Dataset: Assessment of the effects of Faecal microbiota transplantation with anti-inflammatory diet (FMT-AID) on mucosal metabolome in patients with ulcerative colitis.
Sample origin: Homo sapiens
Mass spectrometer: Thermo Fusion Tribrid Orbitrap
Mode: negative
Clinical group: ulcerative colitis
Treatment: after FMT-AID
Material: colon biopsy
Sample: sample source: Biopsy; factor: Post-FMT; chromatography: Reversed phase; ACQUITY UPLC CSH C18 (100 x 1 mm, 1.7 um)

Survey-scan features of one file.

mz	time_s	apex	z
150.9827	7	6.8e3	-
195.0510	8	5.5e3	-
197.0819	8	5.4e3	-
136.8630	10	5.1e4	-
138.8600	10	9.6e3	-
401.8824	10	6.1e3	-
147.0662	12	5.8e3	-
91.0131	14	3.5e4	-
390.8746	14	1.4e4	-
257.8567	14	1.3e4	-
385.8739	14	6.6e3	-
218.9635	14	5.9e3	-
342.8551	14	5.4e3	-
328.8945	14	5.4e3	-
129.9362	16	9.0e4	-
91.0050	16	3.6e4	-
322.8869	16	2.8e4	-
369.8611	16	2.0e4	-
311.8520	16	1.7e4	-
130.9364	16	1.3e4	-
165.8943	16	1.2e4	-
194.9058	16	9.6e3	-
136.8944	16	9.3e3	-
266.8729	16	7.8e3	-
85.9464	16	6.9e3	-
137.0355	16	6.4e3	-
156.0301	16	6.4e3	-
183.9132	16	5.7e3	-
330.8389	16	4.7e3	-
163.8973	17	3.2e4	-
119.9074	17	1.9e4	-
174.9263	17	1.7e4	-
143.9349	17	1.3e4	-
403.8787	17	1.2e4	-
116.9308	17	1.2e4	-
337.8887	17	1.0e4	-
213.8877	17	9.8e3	-
387.8339	17	8.4e3	-
121.9044	17	7.4e3	-
171.9317	17	7.4e3	-
427.8586	17	6.4e3	-
150.9163	17	5.7e3	-
320.8643	17	5.6e3	-
163.9413	19	2.7e4	-
311.8336	19	2.3e4	-
359.8525	19	1.5e4	-
488.8288	19	8.6e3	-
392.8464	19	7.7e3	-
182.9000	19	7.2e3	-
301.9183	19	7.0e3	-
147.9468	19	6.9e3	-
283.9294	19	5.6e3	-
186.8880	19	4.4e3	-
184.9159	21	5.0e4	-
260.9164	21	4.8e4	-
309.8565	21	4.1e4	-
356.8307	21	3.6e4	-
375.8781	21	2.5e4	-
240.9029	21	1.6e4	-
377.8439	21	1.4e4	-
218.8537	21	1.4e4	-
324.8825	21	1.3e4	-
262.8513	21	1.1e4	-
343.9062	21	1.0e4	-
259.8561	21	9.8e3	-
385.8676	21	9.4e3	-
357.8730	21	8.9e3	-
241.8999	21	8.4e3	-
416.8469	21	8.0e3	-
286.9123	21	6.5e3	-
505.8359	21	6.3e3	-
358.8101	21	5.9e3	-
286.8413	21	5.6e3	-
181.9319	21	5.4e3	-
352.8538	23	7.6e4	-
241.8826	23	6.4e4	-
99.9256	23	4.9e4	-
291.8838	23	2.9e4	-
309.8701	23	2.3e4	-
237.9078	23	1.6e4	-
396.8912	23	9.9e3	-
287.9056	23	9.6e3	-
200.8808	23	9.2e3	-
278.8534	23	8.5e3	-
406.8130	23	7.5e3	-
256.8464	23	7.3e3	-
224.9214	23	6.9e3	-
458.8618	23	6.8e3	-
259.9096	23	6.4e3	-
220.8492	23	5.4e3	-
114.9339	24	9.7e4	-
146.9232	24	9.1e4	-
261.8511	24	6.9e4	-
353.8961	24	5.5e4	-
307.8907	24	4.2e4	-
420.8413	24	2.8e4	-
236.9266	24	2.4e4	-
424.8183	24	2.3e4	-
262.9119	24	2.0e4	-
329.8386	24	1.9e4	-
217.8656	24	1.6e4	-
437.8486	24	1.5e4	-
286.9083	24	1.4e4	-
159.9390	24	1.3e4	-
252.9164	24	1.3e4	-
350.8584	24	1.1e4	-
297.9009	24	1.1e4	-
247.9236	24	9.9e3	-
98.9390	24	9.0e3	-
482.8117	24	7.7e3	-
392.8695	24	7.7e3	-
455.8211	24	7.5e3	-
157.9312	24	7.0e3	-
142.9750	24	6.6e3	-
201.9061	24	6.5e3	-
486.7885	24	6.3e3	-
161.9256	24	6.2e3	-
189.8890	24	5.4e3	-
118.9267	26	5.2e4	-
160.9354	26	4.7e4	-
134.8945	26	4.0e4	-
145.9235	26	2.6e4	-
116.9208	26	2.5e4	-
143.9353	26	1.4e4	-
136.8922	26	1.4e4	-
116.9313	26	1.2e4	-
142.9289	26	1.0e4	-
267.8482	26	8.6e3	-
229.8743	28	4.0e4	-
275.8798	28	3.7e4	-
91.0135	28	2.9e4	-
101.9336	28	2.6e4	-
215.8685	28	2.5e4	-
90.9973	28	8.6e3	-
327.8594	28	6.3e3	-
197.9024	30	5.4e4	-
227.8944	30	3.0e4	-
264.9271	30	3.0e4	-
206.9727	31	8.8e4	-
102.9885	31	5.7e4	-
341.9466	31	5.7e4	-
90.9938	31	3.5e4	-
198.9227	31	3.2e4	-
202.9183	31	1.4e4	-
173.0067	33	9.1e4	-
157.0118	35	5.7e4	-
158.9702	35	4.2e4	-
345.8906	37	2.7e4	-
141.0149	40	8.4e4	-
308.0646	40	6.6e4	-
145.0313	42	1.0e5	-
258.0754	42	8.3e4	-
299.1043	42	7.8e4	-
131.0349	42	6.4e4	-
139.0010	44	9.5e4	-
161.9356	44	8.0e4	-
312.0257	44	7.6e4	-
216.0198	44	7.4e4	-
121.9695	44	7.2e4	-
203.9461	44	5.5e4	-
115.0207	44	5.1e4	-
247.0225	44	4.4e4	-
247.0573	46	9.7e4	-
387.0926	46	8.0e4	-
159.0105	46	6.7e4	-
85.0293	46	6.6e4	-
173.5384	46	5.6e4	-
98.9838	46	4.0e4	-
364.9853	47	1.0e5	-
99.0086	47	8.0e4	-
301.0445	47	6.4e4	-
220.0827	47	6.0e4	-
551.1471	47	5.9e4	-
358.0660	47	5.3e4	-
533.1363	47	5.2e4	-
96.9796	47	5.2e4	-
293.0281	47	4.6e4	-
202.9324	47	4.4e4	-
83.0137	47	2.7e4	-
203.7991	49	1.0e5	-
209.0667	49	1.0e5	-
314.9933	49	8.7e4	-
233.0069	49	8.3e4	-
253.0502	49	7.5e4	-
296.9827	49	6.1e4	-
258.0387	49	5.8e4	-
300.9094	49	5.4e4	-
194.9512	49	5.1e4	-
342.0710	49	4.8e4	-
158.8467	49	4.4e4	-
388.0763	49	4.0e4	-
462.9623	49	3.9e4	-
259.0304	49	3.3e4	-
219.9466	49	3.0e4	-
103.0035	49	2.5e4	-
96.9801	51	8.7e4	-
202.9962	51	6.0e4	-
149.0454	51	5.5e4	-
178.9402	51	5.0e4	-
194.9779	51	4.9e4	-
